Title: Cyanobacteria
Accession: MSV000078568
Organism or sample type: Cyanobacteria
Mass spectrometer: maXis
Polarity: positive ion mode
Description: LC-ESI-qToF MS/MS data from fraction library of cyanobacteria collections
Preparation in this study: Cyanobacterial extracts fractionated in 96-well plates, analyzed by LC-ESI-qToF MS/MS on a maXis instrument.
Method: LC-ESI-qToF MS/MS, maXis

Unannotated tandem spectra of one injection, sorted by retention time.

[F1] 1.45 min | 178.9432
mz,intensity
97.996,12
101.004,100
102.008,6
103.002,12
117.998,11
134.955,9
140.006,6
146.009,6
147.003,6
162.974,14

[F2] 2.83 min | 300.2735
mz,intensity
140.145,10
161.101,5
162.975,12
180.082,5
180.989,7
235.169,5
240.989,6
257.244,9
263.745,5
300.277,100

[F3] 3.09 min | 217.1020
mz,intensity
101.948,10
136.973,8
141.065,9
151.013,8
167.100,9
170.069,8
178.947,13
215.051,12
215.086,8
217.105,100

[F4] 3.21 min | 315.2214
mz,intensity
141.136,10
179.965,8
201.130,9
239.127,8
268.103,8
277.229,8
292.161,9
313.170,8
313.207,9
315.225,100

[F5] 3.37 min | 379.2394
mz,intensity
127.990,9
253.217,9
257.294,10
274.132,9
300.050,9
337.157,9
343.226,10
376.247,10
377.226,19
379.244,100

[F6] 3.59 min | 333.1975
mz,intensity
173.098,18
227.124,16
233.096,16
239.237,15
261.142,16
301.213,16
315.191,100
316.197,20
317.198,15
331.140,16

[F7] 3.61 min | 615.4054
mz,intensity
291.159,27
309.172,93
310.176,29
315.197,16
327.182,69
328.183,18
345.194,30
597.394,41
613.326,20
615.414,100

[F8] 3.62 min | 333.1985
mz,intensity
102.945,5
137.096,5
143.114,5
209.105,5
235.130,5
235.209,5
301.199,6
306.218,5
315.189,12
333.202,100

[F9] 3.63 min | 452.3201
mz,intensity
253.215,21
299.204,67
299.706,27
308.211,100
308.712,34
309.174,21
309.214,11
327.182,41
345.195,17
405.199,11

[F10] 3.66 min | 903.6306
mz,intensity
309.173,20
327.183,30
345.195,15
579.394,33
580.395,12
597.404,37
598.408,16
615.414,100
616.415,30
617.417,12

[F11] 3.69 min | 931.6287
mz,intensity
315.189,39
316.194,7
333.201,100
334.206,13
355.184,29
607.389,12
625.397,10
643.414,97
644.417,39
645.419,7

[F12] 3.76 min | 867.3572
mz,intensity
131.956,7
437.197,15
453.169,100
453.288,5
454.170,37
455.175,29
456.175,9
679.125,5
715.549,6
760.248,6

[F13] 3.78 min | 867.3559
mz,intensity
288.920,4
294.994,3
406.132,3
437.188,4
453.166,100
453.230,7
454.169,29
455.163,10
768.804,3

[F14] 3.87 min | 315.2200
mz,intensity
87.944,10
189.168,9
192.941,8
239.162,100
240.164,11
254.086,9
258.940,8
295.055,9
297.244,8
313.213,22

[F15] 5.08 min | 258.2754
mz,intensity
135.123,42
169.105,34
177.112,40
191.976,32
204.141,38
215.081,36
219.090,31
244.089,48
256.262,100
256.301,59

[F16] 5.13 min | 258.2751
mz,intensity
101.954,6
105.070,6
128.118,6
132.107,6
197.981,7
205.187,6
219.103,10
226.124,6
256.265,15
258.279,100

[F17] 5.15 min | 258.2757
mz,intensity
128.951,4
153.131,6
180.069,3
189.083,4
200.005,4
219.093,4
256.120,4
256.263,5
256.295,7
258.279,100

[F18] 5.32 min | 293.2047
mz,intensity
107.085,5
149.027,5
149.868,7
151.096,5
160.134,26
250.026,5
273.223,7
275.204,5
291.190,9
293.208,100

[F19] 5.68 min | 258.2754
mz,intensity
105.007,9
146.128,6
152.155,6
153.161,6
216.089,7
230.034,8
249.089,7
256.262,9
256.296,45
258.279,100

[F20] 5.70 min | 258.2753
mz,intensity
103.079,32
146.957,27
147.121,27
155.180,29
181.019,31
187.987,22
239.151,23
241.110,32
256.261,29
256.301,100

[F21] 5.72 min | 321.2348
mz,intensity
173.101,9
189.938,8
217.220,9
263.241,7
278.051,8
280.932,9
302.182,7
308.987,7
319.223,21
321.239,100

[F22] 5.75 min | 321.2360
mz,intensity
160.133,12
188.056,9
189.861,7
195.987,8
243.210,7
245.029,7
265.142,9
297.131,7
319.221,15
321.240,100

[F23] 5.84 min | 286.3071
mz,intensity
183.076,8
185.155,7
209.148,9
220.936,20
243.020,8
264.058,7
266.148,11
267.139,8
284.293,9
286.310,100

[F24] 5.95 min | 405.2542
mz,intensity
132.984,42
239.147,56
283.264,57
327.222,46
361.912,42
364.232,39
380.884,41
402.354,100
403.245,74
403.358,69

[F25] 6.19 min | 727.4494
mz,intensity
158.967,4
267.978,5
352.287,4
428.845,5
482.854,5
563.235,5
634.927,4
665.219,4
723.516,4
727.457,100

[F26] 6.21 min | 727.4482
mz,intensity
434.676,5
559.680,4
572.856,4
574.433,4
634.377,4
641.353,4
655.824,4
660.889,4
665.810,4
727.458,100

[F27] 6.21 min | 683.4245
mz,intensity
171.059,6
338.090,5
403.314,6
405.230,5
487.269,6
535.999,7
615.837,6
640.698,5
679.478,5
683.430,100

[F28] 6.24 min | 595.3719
mz,intensity
183.100,79
243.126,88
244.132,79
259.120,100
365.279,95
394.878,82
424.251,86
480.200,89
509.263,81
516.330,100

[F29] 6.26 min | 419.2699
mz,intensity
149.023,84
156.077,86
251.100,100
263.974,88
284.013,91
287.158,86
325.055,86
333.168,86
354.057,88
356.308,100

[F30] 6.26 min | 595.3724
mz,intensity
133.980,59
156.076,56
187.083,59
200.107,59
320.272,65
332.188,56
381.852,70
439.203,67
446.848,60
509.274,100

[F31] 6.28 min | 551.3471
mz,intensity
126.061,3
127.041,4
142.060,3
172.873,3
287.151,4
293.209,3
465.242,5
481.798,3
531.365,3
551.355,100

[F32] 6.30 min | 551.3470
mz,intensity
155.063,47
164.949,53
186.081,72
199.104,60
303.141,67
425.213,56
427.220,50
436.289,59
465.248,100
540.854,46

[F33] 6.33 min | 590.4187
mz,intensity
133.087,11
173.080,10
175.100,12
370.964,11
456.870,10
496.861,11
543.286,11
573.399,30
574.405,16
590.425,100

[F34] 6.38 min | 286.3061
mz,intensity
144.107,40
145.998,34
200.901,38
225.069,36
225.257,54
265.090,35
267.096,37
284.163,65
284.297,100
284.328,46

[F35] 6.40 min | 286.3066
mz,intensity
115.059,55
121.103,60
135.042,57
151.146,55
220.093,40
220.941,47
268.298,81
284.290,100
284.330,36

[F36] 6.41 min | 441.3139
mz,intensity
121.064,13
133.085,22
147.118,10
165.091,22
209.121,12
291.239,15
315.182,100
315.319,9
316.186,12
441.316,29

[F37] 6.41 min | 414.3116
mz,intensity
121.064,7
122.066,6
162.956,8
240.140,7
247.203,6
271.155,100
272.160,19
273.164,12
397.293,25
399.294,9

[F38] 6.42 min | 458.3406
mz,intensity
121.068,16
133.089,16
165.091,25
177.113,11
315.181,78
316.185,14
317.196,7
335.259,9
441.321,100
442.325,29

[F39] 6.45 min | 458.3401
mz,intensity
121.065,10
133.086,16
177.072,10
209.116,18
247.207,19
291.230,12
315.180,45
316.185,24
441.318,100
442.321,28

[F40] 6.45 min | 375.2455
mz,intensity
116.067,6
157.092,7
262.056,8
295.911,6
298.013,7
353.043,6
355.155,7
373.215,11
373.266,12
375.248,100

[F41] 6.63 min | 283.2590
mz,intensity
113.137,72
163.153,87
167.146,75
181.158,78
195.183,81
199.176,71
247.241,100
256.140,81
266.252,93
268.308,85

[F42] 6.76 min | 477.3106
mz,intensity
156.079,69
163.156,67
233.109,67
235.219,84
253.048,67
358.174,90
371.889,75
441.258,69
441.767,75
475.363,100

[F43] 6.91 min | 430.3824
mz,intensity
226.955,20
228.044,21
293.133,19
311.294,100
312.305,20
382.238,22
389.195,23
411.309,32
428.191,22
430.388,42

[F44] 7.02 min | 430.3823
mz,intensity
155.071,37
158.965,36
186.012,38
226.954,76
232.872,37
307.900,39
311.296,100
312.297,59
318.967,42
430.383,74

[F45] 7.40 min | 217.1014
mz,intensity
122.068,8
140.069,9
147.998,9
158.966,9
170.032,11
190.946,8
196.145,14
215.134,8
215.169,8
217.104,100

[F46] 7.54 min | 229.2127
mz,intensity
103.074,47
117.089,100
121.103,42
125.102,30
128.951,30
131.109,55
144.995,30
158.969,35
177.149,48
186.956,56

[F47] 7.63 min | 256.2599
mz,intensity
102.027,77
125.095,64
133.089,67
183.906,66
191.194,77
197.109,63
213.919,100
236.050,69
240.172,74
254.163,61

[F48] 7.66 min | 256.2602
mz,intensity
126.990,3
141.092,2
142.932,3
149.131,3
152.114,2
173.151,2
212.233,3
215.914,2
235.863,3
256.263,100

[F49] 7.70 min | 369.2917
mz,intensity
142.095,5
191.915,5
192.950,5
202.113,5
233.908,6
251.873,4
339.207,4
347.107,4
367.138,6
369.297,100

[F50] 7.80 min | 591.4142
mz,intensity
107.052,8
173.132,8
216.186,9
289.309,9
397.340,13
411.362,100
412.364,66
413.369,19
429.369,12
589.432,9

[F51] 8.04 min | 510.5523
mz,intensity
233.117,20
254.285,30
267.282,20
282.314,33
286.306,19
417.732,20
507.323,31
507.799,35
508.544,49
508.581,100

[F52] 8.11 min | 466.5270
mz,intensity
119.061,8
146.070,7
393.853,8
399.418,8
424.898,10
443.245,7
463.303,10
463.772,7
464.394,8
466.533,100

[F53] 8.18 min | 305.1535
mz,intensity
114.096,62
230.109,70
230.928,100
259.244,61
265.213,67
266.956,65
278.884,68
302.247,67
303.154,73
303.188,61

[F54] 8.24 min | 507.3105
mz,intensity
123.018,49
254.285,100
258.275,49
282.313,50
287.090,56
395.036,49
437.270,50
492.554,50
505.303,63
505.439,48

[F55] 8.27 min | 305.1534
mz,intensity
147.123,11
156.998,9
184.887,9
228.850,8
246.939,7
254.889,8
260.891,11
303.107,21
303.206,8
305.157,100

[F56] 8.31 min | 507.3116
mz,intensity
242.282,58
254.286,80
310.345,74
431.343,55
446.793,52
467.029,52
485.851,60
492.544,56
505.325,64
507.310,100

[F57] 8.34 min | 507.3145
mz,intensity
254.282,82
256.263,72
305.912,54
328.917,100
329.202,58
380.407,61
463.826,59
465.006,53
492.513,67
492.558,52

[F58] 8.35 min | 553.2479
mz,intensity
135.000,51
226.948,73
265.964,56
313.291,48
315.086,54
476.283,57
482.960,67
494.563,49
546.957,51
551.353,100

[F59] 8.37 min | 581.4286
mz,intensity
178.141,66
253.224,66
275.195,62
287.124,76
325.253,74
331.180,88
563.432,97
564.430,79
565.453,61
579.369,100

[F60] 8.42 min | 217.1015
mz,intensity
128.985,6
200.848,5
204.981,5
215.096,6
215.126,10
217.104,100

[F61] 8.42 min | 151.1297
mz,intensity
104.055,17
116.934,17
120.080,56
121.088,15
134.096,61
135.105,100
136.109,24
148.110,15
149.025,17
151.130,16

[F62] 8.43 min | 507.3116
mz,intensity
166.090,48
254.288,85
255.293,49
318.067,44
371.168,51
419.227,45
473.286,57
492.554,49
504.417,60
505.331,100

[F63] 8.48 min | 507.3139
mz,intensity
196.204,69
224.830,67
254.279,81
256.271,60
259.277,60
282.313,100
285.343,61
381.187,63
421.014,65
504.353,61

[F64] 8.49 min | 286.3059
mz,intensity
129.070,26
157.160,24
173.140,25
201.195,26
229.115,23
243.135,22
268.275,26
279.959,24
284.296,100
284.331,68

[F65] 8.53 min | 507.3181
mz,intensity
144.078,44
254.284,84
282.316,100
327.345,41
434.079,41
438.248,43
448.237,51
492.554,53
493.563,41
505.345,52

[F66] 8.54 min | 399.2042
mz,intensity
131.965,84
133.104,100
150.090,93
239.878,96
252.876,79
296.226,84
297.306,89
299.262,79
313.153,73
397.305,89

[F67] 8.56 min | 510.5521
mz,intensity
208.134,10
254.286,20
268.300,17
282.319,26
447.905,10
472.270,11
492.553,17
507.306,16
508.547,83
508.579,100

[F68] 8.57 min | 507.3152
mz,intensity
243.294,75
254.290,90
258.274,78
282.317,84
286.312,56
420.864,54
424.900,57
492.547,99
493.577,100
505.338,64

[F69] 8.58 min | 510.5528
mz,intensity
140.074,12
254.287,26
256.266,15
282.318,15
492.552,21
493.556,16
507.327,24
508.324,13
508.548,46
508.581,100

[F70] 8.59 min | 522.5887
mz,intensity
165.015,45
266.863,49
270.278,43
270.327,43
277.173,52
320.862,100
388.277,42
453.847,68
520.381,55
520.575,45

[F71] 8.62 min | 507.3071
mz,intensity
282.315,100
286.314,48
301.211,33
310.925,34
357.294,41
461.832,31
483.285,35
492.544,60
493.556,49
505.337,42

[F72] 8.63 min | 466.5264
mz,intensity
242.284,68
260.872,71
378.210,79
414.968,62
418.222,63
433.342,68
446.440,75
463.306,98
464.302,70
464.427,100

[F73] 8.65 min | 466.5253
mz,intensity
153.082,61
187.058,72
311.317,76
336.193,78
375.867,61
398.806,61
427.347,64
460.160,64
463.262,72
464.294,100

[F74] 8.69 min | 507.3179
mz,intensity
254.282,59
282.312,51
283.317,37
284.294,55
290.865,33
310.345,33
371.289,33
484.101,32
492.542,100
507.325,63

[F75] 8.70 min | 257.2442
mz,intensity
103.076,99
125.131,50
135.118,100
145.126,61
159.137,89
173.155,59
180.887,56
187.172,67
201.186,54
202.184,50

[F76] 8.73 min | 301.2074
mz,intensity
123.113,7
137.094,6
216.040,5
240.237,9
257.249,7
258.254,13
259.249,15
261.126,5
276.258,7
301.212,100

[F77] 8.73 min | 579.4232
mz,intensity
301.211,100
302.210,26
441.262,11
457.738,12
506.325,10
576.311,11
576.597,11
577.376,14
577.404,27
577.533,17

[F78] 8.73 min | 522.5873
mz,intensity
148.049,72
177.120,95
186.134,90
197.050,72
270.314,75
311.208,98
438.190,80
449.296,75
485.347,100
486.395,73

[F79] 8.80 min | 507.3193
mz,intensity
254.282,100
256.267,72
258.273,85
282.317,98
286.312,78
301.209,57
316.731,62
340.361,59
483.389,59
492.552,95

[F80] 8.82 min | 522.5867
mz,intensity
161.137,57
243.941,60
270.316,100
309.193,53
362.935,53
385.181,60
388.297,54
433.897,62
485.281,60
518.865,72

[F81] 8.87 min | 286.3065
mz,intensity
65.080,5
125.987,5
153.095,6
164.155,6
176.937,5
181.158,5
240.249,5
284.225,7
284.295,86
286.311,100

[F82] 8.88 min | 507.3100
mz,intensity
141.165,59
227.056,58
235.172,71
257.282,60
286.314,84
362.284,64
373.914,60
437.191,72
492.548,100
505.314,80

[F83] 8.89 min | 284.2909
mz,intensity
97.973,86
102.093,95
111.118,86
199.131,86
201.036,84
208.142,100
214.227,79
231.740,82
237.008,89
240.233,87

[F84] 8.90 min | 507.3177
mz,intensity
254.283,30
258.278,34
282.319,63
286.315,26
324.356,24
492.546,35
493.983,21
505.313,26
505.395,18
507.325,100

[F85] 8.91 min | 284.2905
mz,intensity
99.081,67
114.089,52
129.986,65
130.124,77
163.151,100
182.954,67
211.784,57
228.170,56
236.901,60
279.214,99

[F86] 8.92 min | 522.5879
mz,intensity
170.997,83
200.955,100
235.210,87
281.169,73
371.992,90
384.841,81
447.791,98
481.221,81
519.808,98
521.025,90

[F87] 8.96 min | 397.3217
mz,intensity
68.022,5
133.087,5
306.946,5
310.334,4
311.299,4
362.184,5
394.446,5
395.215,8
395.269,5
397.326,100

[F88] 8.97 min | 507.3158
mz,intensity
235.206,27
254.282,100
282.320,39
283.319,48
286.313,28
476.291,27
492.553,68
493.552,40
505.787,35
507.319,84

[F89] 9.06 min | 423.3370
mz,intensity
243.051,6
288.910,5
288.934,5
382.961,7
398.218,7
415.231,6
421.164,5
421.294,6
421.463,9
423.343,100

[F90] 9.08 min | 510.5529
mz,intensity
240.265,3
254.284,6
255.286,6
256.265,3
258.281,4
282.314,3
492.551,7
493.551,3
508.576,29
510.559,100

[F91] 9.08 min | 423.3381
mz,intensity
95.084,6
183.040,6
267.037,7
288.925,8
311.264,7
363.833,7
368.231,6
381.194,7
408.892,7
423.342,100

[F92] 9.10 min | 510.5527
mz,intensity
254.283,6
257.270,2
282.315,3
306.891,2
492.553,3
493.546,4
507.320,3
508.327,2
508.577,22
510.558,100

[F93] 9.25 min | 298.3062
mz,intensity
158.187,9
165.014,10
226.094,13
238.253,11
256.265,100
256.321,11
257.266,44
275.253,10
296.157,11
298.307,34

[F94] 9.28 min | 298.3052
mz,intensity
183.137,6
184.884,6
202.878,6
214.049,7
224.233,7
255.172,8
256.264,100
257.265,25
258.280,11
284.180,6

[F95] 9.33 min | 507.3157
mz,intensity
254.282,59
256.272,33
258.276,31
268.305,33
282.313,73
380.425,39
403.282,35
492.551,100
493.562,38
505.329,45

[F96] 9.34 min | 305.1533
mz,intensity
95.083,37
107.964,37
115.963,41
167.038,52
204.198,52
220.104,43
241.181,50
287.198,39
303.106,100
303.149,46

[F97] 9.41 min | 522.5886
mz,intensity
162.913,85
232.969,72
276.159,72
331.219,70
371.252,70
472.300,100
485.288,74
497.244,68
504.352,68
519.518,70

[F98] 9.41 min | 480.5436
mz,intensity
217.094,5
254.134,5
255.201,5
344.004,7
441.296,8
477.331,5
477.757,5
478.166,5
478.302,5
480.550,100

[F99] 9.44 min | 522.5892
mz,intensity
117.089,3
192.937,4
267.849,4
270.284,4
313.199,3
367.065,3
371.164,3
455.308,4
486.312,4
522.596,100

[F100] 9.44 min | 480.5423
mz,intensity
177.117,8
226.253,7
229.268,7
242.286,10
256.302,7
270.313,7
365.195,7
438.286,8
477.361,7
480.549,100

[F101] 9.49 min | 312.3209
mz,intensity
235.207,96
270.294,100
283.728,100
310.139,59

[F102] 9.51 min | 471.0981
mz,intensity
74.890,10
116.056,19
149.029,10
172.114,15
173.122,9
194.991,10
196.918,9
264.935,11
469.294,11
471.104,100

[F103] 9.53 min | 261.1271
mz,intensity
107.966,7
117.070,5
219.092,6
231.164,6
258.278,11
259.084,15
259.281,6
261.131,100

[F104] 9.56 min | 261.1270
mz,intensity
128.073,55
259.079,45
259.114,48
259.284,100

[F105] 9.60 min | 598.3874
mz,intensity
144.076,25
177.043,25
226.950,31
402.291,23
587.408,42
595.378,100
595.916,45
596.383,88
596.647,28
596.866,28

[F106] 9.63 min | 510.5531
mz,intensity
254.283,27
258.278,11
282.316,20
283.319,6
284.299,7
441.291,5
492.548,22
507.314,7
507.800,7
508.581,100

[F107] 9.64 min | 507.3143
mz,intensity
254.287,47
256.262,76
256.299,27
282.316,100
309.242,25
317.121,28
341.955,28
347.164,26
475.185,29
492.547,66

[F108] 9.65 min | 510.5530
mz,intensity
242.283,7
254.285,15
258.277,13
282.315,20
283.320,11
492.549,14
493.550,7
508.325,10
508.546,47
508.581,100

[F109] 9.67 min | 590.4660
mz,intensity
165.133,57
320.867,68
333.161,51
510.543,51
510.569,92
511.562,59
525.285,100
553.371,51
554.367,68
554.868,74

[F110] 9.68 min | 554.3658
mz,intensity
247.246,9
254.291,15
352.898,9
484.974,9
492.551,25
494.598,11
551.353,36
551.895,10
552.354,11
554.372,100

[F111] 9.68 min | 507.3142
mz,intensity
240.270,41
254.284,48
256.257,42
258.279,47
282.315,100
286.308,73
303.124,28
343.226,30
442.890,30
492.547,59

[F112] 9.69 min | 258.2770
mz,intensity
117.042,51
133.087,51
153.955,48
180.131,45
196.004,52
201.079,48
256.261,25
256.304,94
258.280,100

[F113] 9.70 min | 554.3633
mz,intensity
254.143,10
265.960,12
352.894,10
492.548,21
493.558,12
551.354,25
551.630,11
551.890,17
552.358,32
554.372,100

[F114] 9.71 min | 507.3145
mz,intensity
125.137,33
254.284,87
256.259,68
258.278,56
268.302,36
282.315,87
286.312,56
437.233,47
492.550,100
507.322,76

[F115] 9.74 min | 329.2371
mz,intensity
62.079,43
143.112,39
206.163,38
229.217,42
259.091,36
261.131,44
285.272,43
286.280,100
304.295,54
306.745,36

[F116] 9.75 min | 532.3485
mz,intensity
141.091,42
158.966,35
214.189,33
395.214,33
471.811,33
489.169,33
517.293,35
529.828,54
530.308,43
530.530,100

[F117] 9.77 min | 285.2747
mz,intensity
103.073,45
117.092,100
125.130,63
153.133,47
201.188,50
212.094,47
215.195,47
229.215,64
283.220,48
283.280,74

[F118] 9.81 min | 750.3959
mz,intensity
158.974,11
173.101,12
226.953,17
466.921,11
613.819,12
709.377,100
710.387,40
711.380,59
712.387,13
747.855,13
